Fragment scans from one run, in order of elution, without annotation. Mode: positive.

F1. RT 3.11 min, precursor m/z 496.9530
vs >60%: m/z 251.0797 177.1107 133.0858
s 25-60%: m/z 481.2555 277.0963 233.0657 207.0549 196.0866 144.0778
m 5-25%: m/z 479.2237 463.2457 437.2372 365.1474 321.1168 287.1494 240.1164 221.1428 218.0945 199.0954 188.1061 181.0384 174.0740 160.0478 147.0364

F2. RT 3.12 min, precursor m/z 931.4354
vs >60%: m/z 931.4297 639.3389
s 25-60%: m/z 621.3293 293.1848 222.1114
m 5-25%: m/z 640.3434 639.2805 622.3330 457.2836 441.2582 440.2513 439.2640 294.1872 293.1013 291.1722 219.1507 150.0919 147.0408
w <5%: m/z 929.4282 663.1855 641.3383 622.0377 383.1876 323.1053 219.1227 191.1538 129.0520

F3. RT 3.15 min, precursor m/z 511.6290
vs >60%: m/z 177.1108 133.0837
s 25-60%: m/z 277.0949 251.0786 221.1365 166.0901 152.0590
m 5-25%: m/z 262.1245 240.1121 233.0676 218.0995 207.0555 196.0861 174.0707 161.0652 160.0463 147.0369 144.0760 138.0337

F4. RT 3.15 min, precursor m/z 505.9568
vs >60%: m/z 177.1113 133.0851
s 25-60%: m/z 251.0804 221.1384
m 5-25%: m/z 482.2688 481.2636 479.2559 437.2366 435.2111 349.1758 347.1697 331.1797 321.1213 305.1569 283.1784 277.0937 261.1254 243.1227 240.1115 239.1466 207.0542 199.0914 196.0836 195.1059 189.0454 175.0967 151.0707 134.0889 130.0477 89.0538

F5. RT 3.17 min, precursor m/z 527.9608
vs >60%: m/z 527.9554
s 25-60%: m/z 526.2836 525.9497
m 5-25%: m/z 525.2875 283.1723 277.0930 251.0812 232.1310 221.1366 207.0531 188.1053 177.1105 166.0873 144.0756 133.0845 89.0567
w <5%: m/z 287.1473 262.1245

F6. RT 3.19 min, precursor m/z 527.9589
vs >60%: m/z 527.9561
s 25-60%: m/z 526.2849 525.9489 177.1105 133.0848
m 5-25%: m/z 525.2868 331.1745 321.1221 277.0955 251.0813 240.1105 233.0676 221.1343 218.1018 207.0563 205.0129 199.0945 196.0869 188.1017 174.0722 166.0909 144.0752 89.0588

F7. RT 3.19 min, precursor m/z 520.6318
vs >60%: m/z 177.1113 133.0848
s 25-60%: m/z 89.0584
m 5-25%: m/z 507.2701 481.2512 463.2462 437.2273 435.2211 416.3420 375.1945 349.1866 331.1729 283.1732 277.0945 251.0790 221.1387 210.1147 207.0527 199.0938 196.0889 188.1007 175.1029 174.0742 152.0513 144.0773 137.0620

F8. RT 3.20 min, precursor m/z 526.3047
vs >60%: m/z 177.1113 133.0842
s 25-60%: m/z 277.0987 251.0786 89.0580
m 5-25%: m/z 481.2553 437.2342 435.2245 375.2006 331.1730 321.1250 287.1422 283.1756 221.1374 218.1010 207.0515 189.0425 188.1004 182.0597 175.0959 174.0716 160.0451 152.0585 144.0763

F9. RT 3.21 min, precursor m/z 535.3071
vs >60%: m/z 177.1107 133.0845
s 25-60%: m/z 221.1387 188.1012 89.0578
m 5-25%: m/z 525.2967 481.2580 437.2347 393.2042 391.1960 375.1983 347.1620 331.1729 287.1474 283.1719 277.0931 251.0802 239.1462 232.1280 207.0513 199.0921 196.0861 174.0703 166.0898 152.0578 144.0755 131.0677

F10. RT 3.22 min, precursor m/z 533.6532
vs >60%: m/z 177.1118 133.0846
m 5-25%: m/z 525.2860 523.2675 481.2585 479.2500 463.2438 437.2331 435.2133 393.2123 375.1992 331.1699 287.1434 283.1729 277.0941 251.0834 239.1497 221.1365 207.0509 199.0932 196.0850 188.1009 175.0967 174.0745 166.0871 152.0609 144.0768 89.0591

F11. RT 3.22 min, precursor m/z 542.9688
vs >60%: m/z 542.9649
s 25-60%: m/z 540.9599 540.6230 177.1115 133.0837
m 5-25%: m/z 541.2930 525.2858 479.2383 435.2173 331.1690 283.1773 277.0923 251.0817 221.1389 207.0546 188.1038 182.0574 166.0892 160.0448 144.0772 138.0307 134.0870

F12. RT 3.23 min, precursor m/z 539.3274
vs >60%: m/z 133.0848
s 25-60%: m/z 221.1381 177.1110
m 5-25%: m/z 536.7654 527.7587 523.2780 321.1186 283.1740 277.1003 251.0818 233.0697 225.0647 218.0980 199.0891 196.0859 188.1030 182.0563 175.0947 174.0746 166.0921 147.0364 144.0728 134.0871 89.0590

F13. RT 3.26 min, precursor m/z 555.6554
vs >60%: m/z 177.1111 133.0841
s 25-60%: m/z 251.0789 221.1376 188.1024 166.0898 144.0760 89.0582
m 5-25%: m/z 525.2877 375.1935 331.1727 283.1756 232.1280 210.1147 199.0909 196.0860 175.0939 147.0361

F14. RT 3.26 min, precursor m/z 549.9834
vs >60%: m/z 177.1103 133.0844
s 25-60%: m/z 221.1395 89.0579
m 5-25%: m/z 525.2997 523.2699 507.2770 481.2625 393.2077 331.1681 287.1451 283.1752 277.0951 251.0793 239.1479 233.0702 210.1139 199.0914 196.0840 188.1047 178.1142 175.0992 174.0727 166.0893 144.0738 134.0884 102.0698 87.0400

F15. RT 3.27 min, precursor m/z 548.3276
vs >60%: m/z 177.1101 133.0845
s 25-60%: m/z 221.1367 89.0562
m 5-25%: m/z 525.2796 481.2585 463.2512 437.2291 435.2230 393.2118 391.1931 375.2039 349.1830 287.1455 283.1734 251.0795 243.1226 222.1475 210.1160 175.0951 144.0771 134.0875 87.0434
w <5%: m/z 331.1693 199.0968 188.1061 174.0714 131.0695

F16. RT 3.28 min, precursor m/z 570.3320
vs >60%: m/z 177.1100 133.0842
s 25-60%: m/z 283.1720 221.1377 188.1015 144.0760
m 5-25%: m/z 479.2386 437.2289 375.1964 331.1686 251.0770 240.1138 232.1294 218.1011 210.1145 182.0561 166.0910 89.0607

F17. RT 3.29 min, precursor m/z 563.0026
vs >60%: m/z 177.1108 133.0848
s 25-60%: m/z 221.1392
m 5-25%: m/z 525.2792 507.2702 481.2569 479.2437 437.2313 435.2166 393.2080 391.1935 375.1986 347.1661 331.1688 309.1898 287.1469 283.1736 243.1178 210.1163 199.0914 196.0860 188.1017 178.1148 175.0944 166.0909 146.0907 144.0744 134.0882 89.0580

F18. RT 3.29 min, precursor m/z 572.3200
vs >60%: m/z 572.3134
m 5-25%: m/z 570.6440 570.3077 569.9749 283.1776 188.1018 177.1122 166.0879 144.0756 133.0852 89.0583
w <5%: m/z 525.2833 277.0985 251.0776 232.1291 221.1373 210.1143 204.0733

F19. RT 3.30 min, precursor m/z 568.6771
vs >60%: m/z 177.1120 133.0844
s 25-60%: m/z 277.0984 251.0748 221.1356 188.1015 144.0775 89.0587
m 5-25%: m/z 525.2876 523.2704 437.2282 375.1974 321.1164 283.1755 239.1464 218.0963 207.0556 199.0911 174.0714 166.0906 138.0297 102.0663

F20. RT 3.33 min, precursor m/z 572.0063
vs >60%: m/z 177.1114 133.0843
s 25-60%: m/z 89.0578
m 5-25%: m/z 569.3152 567.3000 525.2858 523.2734 507.2652 482.2673 481.2568 479.2418 438.2296 437.2328 419.2264 394.2183 393.2072 349.1803 331.1758 287.1415 283.1772 243.1201 221.1363 199.0972 178.1159 168.1040 166.0909 155.0951 146.0938 144.0770 134.0882 131.0689 124.0784 113.0579 102.0677
w <5%: m/z 305.1509

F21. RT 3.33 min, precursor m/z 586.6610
vs >60%: m/z 586.6558
s 25-60%: m/z 177.1115 133.0845
m 5-25%: m/z 584.9849 584.6516 558.0175 475.9872 375.1941 283.1741 277.0949 251.0757 243.1200 221.1386 210.1148 188.1026 182.0537 178.1132 166.0882 144.0747 134.0885 89.0584

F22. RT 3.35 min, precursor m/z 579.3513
vs >60%: m/z 177.1103 133.0849
s 25-60%: m/z 89.0581
m 5-25%: m/z 577.3851 576.3915 569.3198 560.3893 287.1414 283.1758 265.1628 251.0790 239.1442 221.1377 178.1149 175.0990 166.0901 161.1297 131.0693 117.0894 115.0734 113.0576 111.0711 102.0653 87.0421
w <5%: m/z 507.2652 479.2404 402.1652 331.1707 255.2088 243.1151 196.0836 188.0988 159.1054 146.0933 134.0872 90.0634

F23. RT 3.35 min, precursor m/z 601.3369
vs >60%: m/z 601.3298
m 5-25%: m/z 599.6559 599.3244 232.1301 221.1366 210.1181 188.1027 177.1102 166.0899 144.0750 133.0848
w <5%: m/z 375.1956 283.1772 243.1173 199.0902 134.0873 89.0595

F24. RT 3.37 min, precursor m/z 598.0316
vs >60%: m/z 177.1112 133.0841
s 25-60%: m/z 221.1394
m 5-25%: m/z 569.3115 567.3033 525.2914 481.2600 435.2214 419.2193 393.1960 375.1986 349.1833 337.2029 309.1830 283.1727 254.1480 251.0790 239.1377 200.0939 188.0999 182.0605 178.1137 175.0975 166.0881 163.0260 146.0932 144.0768 135.1027 131.0680 89.0580

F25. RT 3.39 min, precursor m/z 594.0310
vs >60%: m/z 133.0835
s 25-60%: m/z 177.1101 89.0578
m 5-25%: m/z 255.2093 239.1461 175.0929 133.0587 124.0771 117.0895 113.0629 102.0675 87.0444
w <5%: m/z 283.1725 161.1303 155.1032 88.0474

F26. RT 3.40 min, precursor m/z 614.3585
vs >60%: m/z 177.1116 133.0843
s 25-60%: m/z 283.1767 221.1346 188.1009 89.0587
m 5-25%: m/z 567.3011 525.2779 437.2375 295.0971 278.0856 277.0929 270.2385 262.1174 232.1255 199.0958 195.1237 177.0543 175.0940 166.0911 147.0395 144.0773 117.0919

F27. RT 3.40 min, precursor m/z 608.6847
vs >60%: m/z 177.1100 133.0834
s 25-60%: m/z 283.1731
m 5-25%: m/z 570.3175 569.2990 525.2873 481.2607 437.2336 435.2141 393.1978 331.1667 321.0698 309.1913 295.0995 287.1388 277.0887 263.0757 243.1160 239.1483 232.1273 221.1372 210.1142 188.1023 178.1168 152.0590 144.0754 134.0880 131.0713 117.0883 115.0728 89.0569 87.0421

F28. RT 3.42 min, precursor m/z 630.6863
vs >60%: m/z 630.6823 177.1106 133.0840
s 25-60%: m/z 221.1382 188.1000 144.0749 89.0574
m 5-25%: m/z 629.0153 628.6713 613.3332 569.3055 481.2567 463.2495 435.2121 283.1652 254.1418 251.0821 243.1171 210.1113 178.1129 175.0973 166.0880

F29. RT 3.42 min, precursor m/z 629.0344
vs >60%: m/z 177.1113 133.0842
s 25-60%: m/z 283.1745 221.1382 210.1165 188.0996 166.0922 144.0762
m 5-25%: m/z 626.0234 613.3391 569.3068 391.1863 375.1946 331.1684 251.0850 239.1486 178.1149 177.0532 175.0915 89.0596

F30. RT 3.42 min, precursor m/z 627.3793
vs >60%: m/z 624.0338
s 25-60%: m/z 177.1128 133.0838
m 5-25%: m/z 625.0361 623.0338 578.3981 560.0191 542.0057 375.1975 327.1979 283.1743 221.1395 188.1016 177.0544 175.0950 144.0741 89.0565
w <5%: m/z 569.2982 479.9852 477.9878 277.0894 210.1145

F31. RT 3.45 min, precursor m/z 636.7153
vs >60%: m/z 177.1121 133.0857
s 25-60%: m/z 221.1414
m 5-25%: m/z 613.3412 576.3804 569.3162 525.2528 523.2735 507.2917 481.2515 479.2343 463.2420 437.2355 419.2254 393.2179 375.1971 347.1573 327.1997 309.1939 305.1528 283.1744 277.0940 265.1703 243.1145 239.1478 210.1121 188.0999 166.0890 147.0402 144.0771 134.0863 89.0581 87.0399

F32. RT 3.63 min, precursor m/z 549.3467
vs >60%: m/z 549.3480 426.2746 424.2603 301.1925
s 25-60%: m/z 427.2806
m 5-25%: m/z 425.2607 302.1946 300.1789 299.1776 166.0871 137.0597
w <5%: m/z 428.2900

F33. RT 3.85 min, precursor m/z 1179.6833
vs >60%: m/z 481.2967 455.3138 453.2985 437.3059
s 25-60%: m/z 456.3152 438.3089 436.2930 435.2896 419.2914 409.3112 391.2982 247.1698 203.1819 201.1664 187.1459
m 5-25%: m/z 499.2962 483.3105 482.2943 473.3290 471.3192 469.2928 454.3133 451.2828 392.3081 389.2862 259.1674 249.1476 245.1547 235.1346 207.1373 203.1421 191.1445 189.1620 175.1496 161.1350 159.1126

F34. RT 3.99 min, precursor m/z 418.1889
vs >60%: m/z 244.0948
s 25-60%: m/z 289.1304 130.0639
m 5-25%: m/z 416.3513 290.1307 287.1082 245.0929
w <5%: m/z 243.0946 153.0575 131.0638

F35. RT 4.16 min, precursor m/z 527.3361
vs >60%: m/z 527.3392
m 5-25%: m/z 525.2713 508.3486 474.3081 473.3169 455.2953 199.1310 133.1015 121.0654 115.0686
w <5%: m/z 483.3360 377.2856 337.1588 318.0731 213.1620 199.1517 97.0350

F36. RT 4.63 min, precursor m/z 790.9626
vs >60%: m/z 163.0592 145.0490 127.0355
s 25-60%: m/z 428.3500 325.1147 97.0277
m 5-25%: m/z 703.5818 702.5799 591.4167 590.4028 460.1545 429.3610 392.3321 296.1118 259.0812 241.0771 199.0632 181.0516 164.0703 134.0521 115.0369

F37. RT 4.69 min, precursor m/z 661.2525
vs >60%: m/z 620.2407 619.2390
s 25-60%: m/z 559.2239
m 5-25%: m/z 661.2504 621.2390 602.0055 588.2177 587.2104 560.2297 472.1777 401.2193 341.1760 203.1164
w <5%: m/z 325.1082 221.1497 121.0571

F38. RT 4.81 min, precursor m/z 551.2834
vs >60%: m/z 551.2797
m 5-25%: m/z 549.3715 416.3523 389.2214 315.1855 290.2742 205.0211 203.1823 203.0478 184.0722 177.8445 164.0702

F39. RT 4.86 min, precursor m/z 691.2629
vs >60%: m/z 691.2606
s 25-60%: m/z 409.1633
m 5-25%: m/z 677.2470 676.2374 632.2559 602.0225 410.1709
w <5%: m/z 673.2465 660.2371 649.9922 633.2485 631.2523 619.2152 617.2254 614.2385 602.2297 601.2331 600.2164 574.2405 573.2205 540.0050 529.2320 525.1487 523.1750 513.1661 471.1175 411.1668 410.0946 367.1864 307.1488 304.2021 303.1964 151.0802 127.0412 125.0583 109.1012

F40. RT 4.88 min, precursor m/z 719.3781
vs >60%: m/z 409.1633 333.2026
s 25-60%: m/z 410.1674
m 5-25%: m/z 411.1674
w <5%: m/z 334.2048

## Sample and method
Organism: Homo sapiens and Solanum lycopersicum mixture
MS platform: maXis
Sample: material: mixture of human serum (NIST SRM 1950), human fecal extracts and tomato seedling extract; serum percent: 0; extract: 70/30 methanol/water, SPE Oasis HLB
Project: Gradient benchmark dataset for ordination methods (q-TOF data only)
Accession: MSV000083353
